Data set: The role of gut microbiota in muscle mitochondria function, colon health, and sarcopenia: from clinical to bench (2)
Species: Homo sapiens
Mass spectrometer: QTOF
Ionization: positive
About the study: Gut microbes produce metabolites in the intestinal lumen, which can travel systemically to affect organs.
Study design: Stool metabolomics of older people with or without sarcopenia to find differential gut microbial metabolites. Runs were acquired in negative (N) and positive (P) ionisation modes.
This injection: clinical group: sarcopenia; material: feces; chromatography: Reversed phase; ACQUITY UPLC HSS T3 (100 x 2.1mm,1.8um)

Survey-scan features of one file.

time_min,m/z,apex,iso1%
2.85,346.2,2.5e2,-
2.86,363.2,8.1e2,-
2.86,91.0,8.1e2,-
2.86,358.2,5.6e2,-
2.87,204.1,1.4e3,-
2.87,360.2,1.2e3,30
2.87,288.2,8.6e2,-
2.87,124.1,5.1e2,-
2.88,541.3,1.2e3,-
2.88,247.1,9.5e2,-
2.88,1042.6,7.6e2,-
2.88,188.1,5.8e2,-
2.88,298.1,5.7e2,-
2.88,360.9,5.1e2,-
2.88,404.2,5.2e2,-
2.88,316.2,3.3e2,-
2.88,200.1,3.0e2,-
2.89,506.2,1.5e3,29
2.89,543.8,3.4e2,-
2.90,359.2,5.3e2,-
2.91,205.1,4.5e2,-
2.91,233.1,4.2e2,-
2.91,125.0,3.9e2,-
2.92,269.1,4.4e2,-
2.93,191.2,7.2e2,-
2.93,113.1,4.7e2,-
2.93,141.1,4.7e2,-
2.93,354.2,3.2e2,-
2.93,137.0,3.0e2,-
2.93,137.1,2.4e2,-
2.93,403.3,1.5e3,28
2.93,331.2,1.5e3,26
2.93,156.1,9.9e2,-
2.93,171.1,7.0e2,-
2.93,217.1,5.6e2,-
2.93,104.1,4.9e2,-
2.93,201.1,4.1e2,-
2.93,165.1,4.1e2,-
2.93,376.2,4.0e2,-
2.93,285.1,3.4e2,-
2.94,130.2,1.0e3,-
2.94,305.1,7.5e2,-
2.94,378.2,5.3e2,-
2.94,210.1,3.4e2,-
2.94,145.1,3.2e2,-
2.95,225.1,8.1e2,-
2.95,213.1,7.8e2,-
2.95,178.1,5.3e2,-
2.95,239.1,4.7e2,-
2.95,427.2,3.9e2,-
2.96,198.1,1.0e3,-
2.96,263.1,8.2e2,-
2.96,197.1,6.0e2,-
2.96,309.1,5.8e2,-
2.96,127.1,4.3e2,-
2.96,352.2,3.6e2,-
2.96,354.2,3.5e2,-
2.97,269.1,6.0e2,-
2.97,279.2,4.5e2,-
2.97,139.1,4.0e2,-
2.97,367.1,3.6e2,-
2.98,266.2,1.1e3,-
2.98,231.2,4.5e2,-
2.98,203.1,4.4e2,-
2.98,84.1,4.3e2,-
2.98,93.1,4.1e2,-
2.98,155.1,3.6e2,-
2.98,339.0,3.2e2,-
2.98,153.1,8.9e2,-
2.98,329.1,4.4e2,-
2.98,146.1,3.9e2,-
2.98,70.1,3.4e2,-
2.98,83.0,3.4e2,-
2.99,167.1,9.0e2,-
2.99,175.0,5.4e2,-
2.99,97.1,4.8e2,-
2.99,123.1,4.0e2,-
2.99,137.0,3.3e2,-
3.00,358.2,1.5e3,22
3.00,174.1,1.0e3,-
3.00,227.1,8.4e2,-
3.01,467.3,5.9e2,-
3.01,113.0,4.0e2,-
3.01,265.2,3.2e2,-
3.02,185.1,1.5e3,-
3.02,276.1,4.2e2,-
3.02,126.1,4.1e2,-
3.02,107.1,2.8e2,-
3.03,113.1,1.0e3,-
3.03,237.2,6.8e2,-
3.03,91.1,4.8e2,-
3.03,252.1,4.4e2,-
3.03,357.2,4.2e2,-
3.03,218.2,3.2e2,-
3.03,404.2,2.8e2,-
3.03,283.1,6.1e2,-
3.03,179.1,3.8e2,-
3.04,167.1,1.0e3,-
3.04,153.1,1.0e3,-
3.04,204.1,9.8e2,-
3.04,111.1,9.3e2,-
3.04,217.2,8.3e2,-
3.04,229.1,8.2e2,-
3.04,95.1,7.8e2,-
3.04,264.1,6.5e2,-
3.04,234.1,6.4e2,-
3.04,114.0,5.3e2,-
3.04,297.2,4.5e2,-
3.04,311.1,4.2e2,-
3.04,281.1,3.0e2,-
3.05,352.2,9.7e2,-
3.05,269.1,6.4e2,-
3.05,109.1,5.5e2,-
3.05,141.1,5.0e2,-
3.05,226.1,4.7e2,-
3.05,146.1,3.6e2,-
3.05,181.1,2.7e2,-
3.06,229.1,1.4e3,-
3.06,338.2,7.2e2,-
3.06,402.2,5.5e2,-
3.06,407.2,4.8e2,-
3.06,283.1,4.2e2,-
3.06,137.1,3.9e2,-
3.07,323.2,2.9e2,-
3.08,158.1,1.3e3,-
3.08,209.1,8.8e2,-
3.08,247.2,6.9e2,-
3.08,371.2,1.7e3,-
3.08,409.2,1.5e3,-
3.08,275.1,1.0e3,-
3.08,267.1,9.9e2,-
3.08,127.0,7.9e2,-
3.09,207.1,8.9e2,-
3.09,272.0,8.0e2,-
3.09,194.1,5.3e2,-
3.09,178.0,4.9e2,-
3.09,297.1,3.3e2,-
3.09,271.1,3.1e2,-
3.09,160.1,2.8e2,-
3.10,279.2,1.2e3,-
3.10,403.3,8.0e2,-
3.10,328.2,3.1e2,-
3.10,120.1,3.0e2,-
3.10,281.1,2.8e2,-
3.11,381.2,1.0e3,-
3.11,203.2,9.5e2,-
3.11,360.2,9.5e2,-
3.11,273.2,6.3e2,-
3.11,169.1,5.1e2,-
3.11,251.1,4.5e2,-
3.11,302.2,3.8e2,-
3.11,334.1,3.4e2,-
3.11,108.0,3.2e2,-
3.11,107.1,2.9e2,-
3.11,77.0,2.5e2,-
3.12,225.1,1.3e3,-
3.12,165.1,8.5e2,-
3.12,81.1,6.8e2,-
3.12,369.2,3.4e2,-
3.12,149.1,3.3e2,-
3.13,153.1,8.1e2,-
3.13,249.1,4.1e2,-
3.13,85.1,4.0e2,-
3.13,79.1,3.9e2,-
3.13,285.1,3.8e2,-
3.13,83.1,3.1e2,-
3.13,351.2,3.0e2,-
3.13,287.1,2.6e2,-
3.13,305.2,2.2e2,-
3.13,167.1,1.2e3,-
3.13,223.1,6.8e2,-
3.13,107.1,5.0e2,-
3.13,330.2,4.0e2,-
3.13,239.1,3.4e2,-
3.13,84.1,2.6e2,-
3.14,211.1,6.1e2,-
3.14,175.0,5.7e2,-
3.14,215.1,5.7e2,-
3.14,253.1,4.5e2,-
3.14,141.1,4.4e2,-
3.14,323.2,3.8e2,-
3.14,85.0,3.2e2,-
3.15,215.2,9.8e2,-
3.15,198.1,8.2e2,-
3.15,501.3,5.3e2,-
3.15,127.1,4.4e2,-
3.16,244.1,9.9e2,-
3.17,377.1,1.2e3,-
3.17,399.1,5.2e2,-
3.18,328.2,7.5e2,-
3.18,341.2,8.0e2,-
3.18,131.9,5.7e2,-
3.19,265.1,1.1e3,22
3.20,364.2,3.8e2,-
3.22,169.1,5.0e2,-
3.23,362.2,1.5e3,-
3.23,326.1,6.2e2,-
3.23,195.1,4.0e2,-
3.23,243.1,3.4e2,-
3.23,323.2,3.0e2,-
3.24,158.1,1.5e3,-
3.24,453.2,1.1e3,-
3.24,415.3,7.9e2,-
3.24,283.1,7.9e2,-
3.24,267.1,6.5e2,-
3.25,241.1,8.1e2,-
3.25,175.0,6.7e2,-
3.25,269.2,5.4e2,-
3.25,71.0,3.8e2,-
3.25,251.1,3.1e2,-
3.25,289.9,2.6e2,-
3.25,169.1,2.4e2,-
3.26,215.2,8.1e2,-
3.26,269.1,5.3e2,-
3.26,213.1,4.1e2,-
3.26,253.1,3.3e2,-
3.27,274.1,9.3e2,-
3.27,332.2,9.1e2,-
3.27,209.1,8.6e2,-
3.27,359.2,5.7e2,-
3.27,109.1,4.5e2,-
3.27,316.2,4.5e2,-
3.27,113.1,3.8e2,-
3.27,309.1,3.8e2,-
3.27,248.2,2.6e2,-
3.28,211.1,5.9e2,-
3.28,369.2,4.4e2,-
3.28,373.2,4.2e2,-
3.28,251.1,4.1e2,-
3.28,151.1,3.6e2,-
3.28,249.1,3.5e2,-
3.28,127.1,3.4e2,-
3.28,95.1,3.2e2,-
3.28,107.1,2.9e2,-
3.28,197.1,2.9e2,-
3.28,87.0,2.8e2,-
3.28,245.1,6.2e2,-
3.28,282.2,5.7e2,-
3.28,108.0,3.0e2,-
3.32,302.2,6.3e2,-
3.32,273.1,4.2e2,-
3.32,333.1,3.4e2,-
3.33,339.0,4.1e2,-
3.35,359.2,4.4e2,-
3.35,207.1,3.1e2,-
3.36,141.0,3.8e2,-
3.37,156.1,1.2e3,-
3.37,210.1,8.6e2,-
3.37,263.1,3.3e2,-
3.37,138.1,8.9e2,-
3.37,265.2,7.3e2,-
3.37,346.2,6.8e2,-
3.37,332.2,6.0e2,-
3.37,347.1,6.0e2,-
3.37,285.1,2.9e2,-
3.37,151.1,2.7e2,-
3.38,323.1,8.3e2,-
3.38,497.2,7.6e2,-
3.38,131.9,3.9e2,-
3.38,69.0,2.9e2,-
3.39,175.0,5.6e2,-
3.39,136.9,3.5e2,-
3.40,316.2,6.0e2,-
3.40,81.1,3.6e2,-
3.40,53.0,3.0e2,-
3.41,163.1,6.8e2,-
3.41,374.2,6.3e2,-
3.41,390.1,4.7e2,-
3.41,251.1,3.5e2,-
3.42,213.1,4.0e2,-
3.42,281.1,3.5e2,-
3.42,302.2,4.8e2,-
3.42,211.1,4.0e2,-
3.42,241.1,3.5e2,-
3.42,393.1,3.3e2,-
3.43,362.2,3.9e2,-
3.44,286.2,6.9e2,-
3.44,309.1,4.1e2,-
3.45,314.2,5.4e2,-
3.45,81.0,5.4e2,-
3.45,213.1,3.6e2,-
3.46,232.2,1.6e3,-
3.46,254.1,1.2e3,-
3.46,281.1,6.1e2,-
3.46,126.1,5.8e2,-
3.46,452.2,5.6e2,-
3.46,249.1,3.1e2,-
3.46,130.2,3.0e2,-
3.47,291.1,1.3e3,-
3.47,298.1,1.1e3,-
3.47,156.1,8.4e2,-
3.47,206.1,6.8e2,-
3.47,269.1,6.7e2,-
3.47,178.1,5.0e2,-
3.47,318.2,4.7e2,-
3.47,131.9,3.4e2,-
3.47,195.1,3.1e2,-
3.47,209.1,5.9e2,-
3.47,109.1,5.7e2,-
3.47,211.1,5.5e2,-
3.48,323.1,5.0e2,-
3.48,243.1,3.1e2,-
3.48,171.1,2.8e2,-
3.49,495.3,1.3e3,30
3.49,126.1,7.8e2,-
3.49,137.0,2.8e2,-
3.50,239.1,7.5e2,-
3.50,144.1,5.0e2,-
3.50,232.0,3.4e2,-
3.51,313.2,1.3e3,-
3.51,245.2,8.3e2,-
3.51,309.1,4.3e2,-
3.51,71.0,3.2e2,-
3.52,267.1,8.6e2,-
3.52,339.1,6.9e2,-
3.52,541.3,5.5e2,-
3.52,181.1,3.7e2,-
3.52,214.0,1.5e3,-
3.52,230.0,9.0e2,-
3.52,174.1,6.5e2,-
3.52,283.1,6.3e2,-
3.52,170.1,5.4e2,-
3.52,127.1,4.9e2,-
3.52,332.2,4.1e2,-
3.53,192.1,1.5e3,-
3.53,153.1,4.4e2,-
3.53,108.0,3.3e2,-
3.54,209.1,8.5e2,-
3.54,195.1,3.0e2,-
3.55,287.1,9.6e2,-
3.55,347.2,9.0e2,-
3.55,77.0,3.6e2,-
3.55,141.0,3.5e2,-
3.55,141.1,3.1e2,-
3.56,131.0,9.8e2,-
3.56,79.1,8.5e2,-
3.56,106.1,8.3e2,-
3.56,276.1,8.2e2,-
3.56,361.1,5.7e2,-
3.56,191.0,3.9e2,-
3.57,124.1,1.3e3,-
3.57,253.1,8.0e2,-
3.57,190.1,7.1e2,-
3.57,148.1,5.0e2,-
3.57,281.1,8.3e2,-
3.57,87.0,8.2e2,-
3.57,165.1,6.4e2,-
3.57,275.1,2.9e2,-
3.58,344.3,1.1e3,-
3.58,223.1,6.0e2,-
3.58,85.1,4.9e2,-
3.58,274.2,2.5e2,-
3.59,209.1,8.9e2,-
3.59,269.2,6.6e2,-
3.59,181.1,5.8e2,-
3.59,295.1,4.3e2,-
3.59,355.2,3.7e2,-
3.59,111.0,3.2e2,-
3.59,271.1,2.9e2,-
3.60,246.1,5.8e2,-
3.60,283.2,5.2e2,-
3.60,151.1,4.4e2,-
3.60,132.0,3.7e2,-
3.60,356.1,3.6e2,-
3.61,196.1,1.1e3,-
3.61,167.1,1.1e3,-
3.61,212.1,8.0e2,-
3.61,155.1,6.7e2,-
3.61,154.1,5.6e2,-
3.61,197.1,4.9e2,-
3.61,93.1,4.0e2,-
3.61,100.1,3.9e2,-
3.62,475.3,1.8e3,-
3.62,207.1,7.6e2,-
3.62,251.1,6.3e2,-
3.62,365.1,5.8e2,-
3.62,197.1,5.2e2,-
3.62,569.3,1.5e3,-
3.62,178.0,8.3e2,-
3.62,311.1,3.1e2,-
3.62,109.1,2.9e2,-
3.63,322.1,8.0e2,-
3.63,360.2,6.2e2,-
3.63,241.1,5.9e2,-
3.63,181.1,5.8e2,-
3.63,279.2,3.5e2,-
3.63,71.0,2.8e2,-
3.63,139.1,2.6e2,-
3.64,370.2,4.5e2,-
3.64,339.2,4.4e2,-
3.64,125.0,4.1e2,-
3.65,385.2,1.2e3,-
3.66,356.2,1.2e3,27
3.66,81.1,5.7e2,-
3.66,125.1,3.6e2,-
3.66,295.1,3.5e2,-
3.66,459.2,3.2e2,-
3.66,320.2,2.8e2,-
3.67,136.1,4.7e2,-
3.67,164.1,1.2e3,-
